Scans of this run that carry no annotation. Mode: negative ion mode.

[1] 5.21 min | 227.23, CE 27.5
208.11 = 329
227.19 = 1000

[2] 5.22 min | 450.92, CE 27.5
225.22 = 1000
377.37 = 21
389.35 = 18
405.31 = 45
406.41 = 20
407.27 = 21
415.20 = 13
431.44 = 19
432.30 = 12
433.30 = 37

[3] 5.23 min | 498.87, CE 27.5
165.15 = 45
205.11 = 53
225.22 = 487
226.25 = 146
249.21 = 1000
250.13 = 373
251.31 = 83
295.11 = 45
297.09 = 45
298.09 = 65
299.18 = 56
308.73 = 91
317.18 = 57
319.28 = 51
348.31 = 73
399.24 = 45
425.61 = 255
426.48 = 105
427.47 = 127
443.99 = 76
453.58 = 59
454.59 = 59
455.34 = 141
458.71 = 63
467.41 = 79
479.32 = 129
481.23 = 351
499.27 = 120

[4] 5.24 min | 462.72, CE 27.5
211.18 = 103
213.21 = 744
225.14 = 1000
226.23 = 198
297.19 = 172
319.20 = 390
320.20 = 71
347.09 = 67
348.21 = 187
349.27 = 156
363.57 = 51
386.36 = 63
388.34 = 100
390.28 = 109
404.17 = 288
405.30 = 139
406.08 = 112
407.17 = 71
417.69 = 116
418.43 = 166
419.43 = 140
431.70 = 77
433.36 = 245
434.95 = 143
444.40 = 194
445.39 = 272
447.28 = 348
448.35 = 64

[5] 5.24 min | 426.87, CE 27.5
319.26 = 1000
320.19 = 229
321.27 = 115
363.37 = 20
364.24 = 19
367.55 = 11
368.25 = 122
369.21 = 81
370.25 = 30
381.59 = 16
382.34 = 11
383.30 = 18
394.17 = 21
395.14 = 11
396.20 = 11
398.23 = 10
407.59 = 17
408.95 = 42

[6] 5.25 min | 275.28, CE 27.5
177.10 = 123
231.12 = 1000
257.12 = 65

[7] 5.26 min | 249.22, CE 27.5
151.05 = 48
205.13 = 1000
229.25 = 15
231.13 = 54

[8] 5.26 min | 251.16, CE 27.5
82.96 = 11
96.89 = 29
137.12 = 12
151.18 = 11
177.04 = 17
196.76 = 23
206.01 = 71
207.06 = 17
215.10 = 19
231.15 = 56
233.15 = 1000
234.16 = 94
251.10 = 192

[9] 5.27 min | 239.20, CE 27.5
83.01 = 7
97.02 = 5
221.14 = 132
222.25 = 12
239.12 = 1000

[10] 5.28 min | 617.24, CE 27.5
203.23 = 34
223.08 = 69
241.00 = 427
242.00 = 20
257.17 = 284
258.26 = 49
301.23 = 892
302.31 = 112
315.12 = 646
316.11 = 69
333.00 = 32
437.21 = 1000
438.26 = 137
455.27 = 25

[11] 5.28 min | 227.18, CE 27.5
209.16 = 32
210.26 = 9
227.14 = 1000

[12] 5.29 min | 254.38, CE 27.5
75.03 = 34
169.31 = 16
173.17 = 6
197.24 = 49
209.32 = 11
211.25 = 26
227.44 = 15
233.28 = 235
234.38 = 146
235.38 = 106
236.28 = 11
254.33 = 1000

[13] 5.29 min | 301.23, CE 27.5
203.21 = 36
257.22 = 1000
283.24 = 25

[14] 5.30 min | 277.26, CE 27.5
179.12 = 55
205.15 = 16
219.30 = 12
233.19 = 1000
234.18 = 18
257.10 = 35
259.14 = 246
260.09 = 25
275.25 = 30

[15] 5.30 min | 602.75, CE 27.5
203.22 = 39
223.44 = 24
257.26 = 395
258.47 = 24
275.28 = 17
277.37 = 765
278.25 = 55
301.27 = 1000
302.28 = 100
349.28 = 11
436.03 = 13
545.40 = 13
553.34 = 18
557.07 = 12

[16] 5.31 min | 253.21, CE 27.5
235.21 = 67
253.16 = 1000

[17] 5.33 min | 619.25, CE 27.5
205.12 = 21
222.95 = 45
240.96 = 320
242.04 = 12
259.17 = 92
260.29 = 23
303.22 = 1000
304.31 = 215
315.04 = 498
316.03 = 43
333.05 = 26
439.12 = 653
440.23 = 104
457.21 = 11

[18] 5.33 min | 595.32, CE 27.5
223.05 = 66
240.99 = 402
242.09 = 25
279.21 = 1000
280.33 = 192
315.01 = 507
316.05 = 39
333.10 = 18
415.22 = 715
416.29 = 129
433.25 = 12

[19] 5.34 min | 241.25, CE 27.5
223.21 = 46
224.22 = 9
241.11 = 1000

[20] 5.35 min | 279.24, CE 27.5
83.02 = 11
97.04 = 12
243.30 = 26
259.20 = 55
261.17 = 1000
262.12 = 134
279.28 = 40

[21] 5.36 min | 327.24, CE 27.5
191.21 = 99
229.23 = 20
249.13 = 22
283.32 = 1000
309.30 = 13

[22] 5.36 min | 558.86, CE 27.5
285.16 = 162
315.16 = 55
329.33 = 1000
330.40 = 431
347.33 = 70
363.37 = 164
378.52 = 176
395.28 = 55
417.40 = 362
427.40 = 524
457.26 = 65
476.41 = 78
487.03 = 92
509.22 = 322
513.32 = 143
514.44 = 97
540.67 = 209
543.46 = 621
559.01 = 270

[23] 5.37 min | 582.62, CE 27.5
225.10 = 35
261.25 = 20
279.23 = 1000
280.42 = 34
298.97 = 11
439.10 = 20

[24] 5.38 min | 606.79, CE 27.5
205.21 = 12
259.25 = 106
279.22 = 616
280.24 = 75
303.20 = 1000
304.18 = 98

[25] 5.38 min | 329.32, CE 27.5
205.22 = 10
231.16 = 68
251.30 = 29
285.23 = 1000
311.19 = 42

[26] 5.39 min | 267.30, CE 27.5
82.89 = 18
128.24 = 28
155.03 = 21
247.02 = 35
248.07 = 12
249.32 = 720
250.29 = 139
267.25 = 1000

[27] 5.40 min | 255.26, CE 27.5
237.17 = 139
238.28 = 19
255.19 = 1000

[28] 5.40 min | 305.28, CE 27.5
190.86 = 11
207.29 = 59
208.23 = 13
233.21 = 13
261.24 = 1000
262.11 = 65
285.38 = 44
287.25 = 328
288.30 = 56
303.24 = 53

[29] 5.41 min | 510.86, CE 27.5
152.93 = 39
227.11 = 77
245.06 = 11
281.25 = 1000
282.43 = 153
417.30 = 34
423.28 = 20
465.32 = 15

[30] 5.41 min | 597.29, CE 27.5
222.98 = 42
241.08 = 421
242.04 = 11
281.19 = 1000
282.33 = 180
315.03 = 552
316.14 = 44
332.90 = 10
417.20 = 775
418.21 = 108
435.15 = 25

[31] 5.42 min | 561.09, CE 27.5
255.28 = 535
256.31 = 36
281.25 = 1000
282.24 = 91
427.43 = 172
428.37 = 57
559.59 = 14

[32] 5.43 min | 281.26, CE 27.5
83.01 = 10
97.06 = 27
140.60 = 16
142.11 = 7
163.07 = 7
169.11 = 9
211.06 = 13
245.35 = 13
261.26 = 20
262.20 = 27
263.13 = 559
264.22 = 123
281.16 = 1000

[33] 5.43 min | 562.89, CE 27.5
169.27 = 96
258.38 = 106
272.19 = 92
281.20 = 260
297.17 = 1000
335.29 = 170
337.53 = 162
341.41 = 71
428.31 = 68
429.22 = 61
430.19 = 87
467.52 = 112
477.17 = 180
482.22 = 117
491.46 = 76
501.76 = 445
505.28 = 285
514.31 = 73
520.03 = 173
532.31 = 194
533.41 = 735
536.30 = 148
544.20 = 181
545.10 = 828
545.86 = 92
549.52 = 196
561.33 = 66
562.77 = 368

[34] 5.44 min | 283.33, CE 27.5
97.24 = 18
98.05 = 17
109.85 = 20
110.87 = 20
168.91 = 23
183.50 = 30
264.35 = 1000
265.14 = 183
283.33 = 390

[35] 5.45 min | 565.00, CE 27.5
281.38 = 1000
282.30 = 625
283.21 = 13

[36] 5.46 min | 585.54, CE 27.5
281.29 = 1000
282.28 = 94

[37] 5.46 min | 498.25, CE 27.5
196.05 = 20
203.08 = 30
214.02 = 31
257.19 = 293
258.19 = 13
269.20 = 35
301.21 = 1000
302.26 = 16
437.16 = 15

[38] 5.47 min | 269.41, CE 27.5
251.34 = 431
252.27 = 37
269.27 = 1000

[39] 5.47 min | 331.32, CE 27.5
233.20 = 147
234.27 = 23
287.23 = 1000
288.35 = 174
295.17 = 23
313.21 = 388
314.28 = 130
329.35 = 10
331.22 = 21

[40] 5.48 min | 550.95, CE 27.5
238.15 = 123
281.28 = 1000
296.33 = 126
311.34 = 312
312.22 = 184
322.84 = 126
333.51 = 280
403.25 = 215
407.11 = 160
440.28 = 201
449.48 = 105
460.78 = 636
462.39 = 280
464.45 = 114
475.34 = 363
478.42 = 975
479.36 = 457
489.43 = 287
493.58 = 244
500.41 = 114
506.27 = 642
518.69 = 314
520.44 = 223
521.95 = 390
531.60 = 495
532.44 = 613
533.42 = 574
536.27 = 601

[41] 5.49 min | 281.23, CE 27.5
81.04 = 22
98.16 = 12
111.09 = 16
167.88 = 12
180.38 = 25
182.74 = 12
263.27 = 824
264.19 = 218
281.20 = 1000

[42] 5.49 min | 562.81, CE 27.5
254.24 = 36
269.18 = 755
270.33 = 187
278.69 = 33
281.38 = 69
282.35 = 36
297.36 = 244
310.40 = 68
325.23 = 385
338.24 = 44
422.46 = 32
427.37 = 279
428.40 = 383
429.51 = 1000
430.43 = 131
431.45 = 40
472.68 = 59
499.71 = 97
501.22 = 139
517.40 = 93
518.43 = 96
519.61 = 41
532.58 = 354
533.61 = 85
535.80 = 38
543.45 = 151
544.24 = 97
545.18 = 63

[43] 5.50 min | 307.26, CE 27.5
97.01 = 12
233.18 = 27
252.21 = 16
271.12 = 32
287.20 = 52
289.20 = 1000
290.32 = 182
307.22 = 16

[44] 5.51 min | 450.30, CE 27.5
196.06 = 19
214.16 = 16
253.21 = 1000
254.20 = 112

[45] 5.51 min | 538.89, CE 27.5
206.95 = 134
281.25 = 166
309.69 = 144
310.45 = 153
311.34 = 516
312.39 = 344
336.42 = 306
337.38 = 455
353.52 = 107
405.15 = 881
406.24 = 301
450.34 = 317
451.25 = 239
463.83 = 127
476.37 = 101
477.30 = 190
479.40 = 129
494.40 = 140
495.32 = 204
496.20 = 111
505.41 = 566
506.45 = 552
507.56 = 1000
508.45 = 105
509.51 = 103
519.36 = 243
520.37 = 198
521.43 = 150

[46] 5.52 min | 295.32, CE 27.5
94.89 = 16
96.71 = 14
139.03 = 14
169.26 = 15
177.21 = 73
183.23 = 24
197.31 = 15
202.88 = 17
209.10 = 17
225.20 = 13
233.17 = 11
239.24 = 36
249.48 = 26
251.20 = 38
253.00 = 11
259.21 = 16
262.10 = 11
266.33 = 13
267.25 = 16
276.10 = 19
277.28 = 1000
278.32 = 189
279.13 = 19
280.10 = 19
281.28 = 22
295.30 = 226

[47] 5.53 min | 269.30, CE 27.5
193.03 = 8
224.31 = 29
225.31 = 20
251.13 = 370
252.00 = 22
269.19 = 1000

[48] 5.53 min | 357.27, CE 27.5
259.31 = 114
279.37 = 66
313.27 = 1000
314.33 = 46
339.25 = 102
340.37 = 18

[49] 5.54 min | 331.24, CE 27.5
313.28 = 1000
314.30 = 243
331.33 = 44

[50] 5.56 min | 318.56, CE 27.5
243.06 = 75
297.39 = 213
298.48 = 1000
299.58 = 53
303.45 = 24
318.43 = 73

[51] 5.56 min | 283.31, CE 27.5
174.22 = 21
175.11 = 24
187.09 = 13
226.32 = 44
238.45 = 24
240.05 = 14
241.07 = 41
253.33 = 59
255.34 = 17
265.28 = 974
266.09 = 186
283.30 = 1000

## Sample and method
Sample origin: Rattus norvegicus
Instrument: Thermo Q Exactive Orbitrap
Study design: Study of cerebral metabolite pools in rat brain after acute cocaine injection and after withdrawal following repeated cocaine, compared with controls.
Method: negative mode, reversed phase C18-PFP
Material: brain tissue
Run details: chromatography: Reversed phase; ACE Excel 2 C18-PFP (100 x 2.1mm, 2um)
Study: Cocaine administration and withdrawal
Repository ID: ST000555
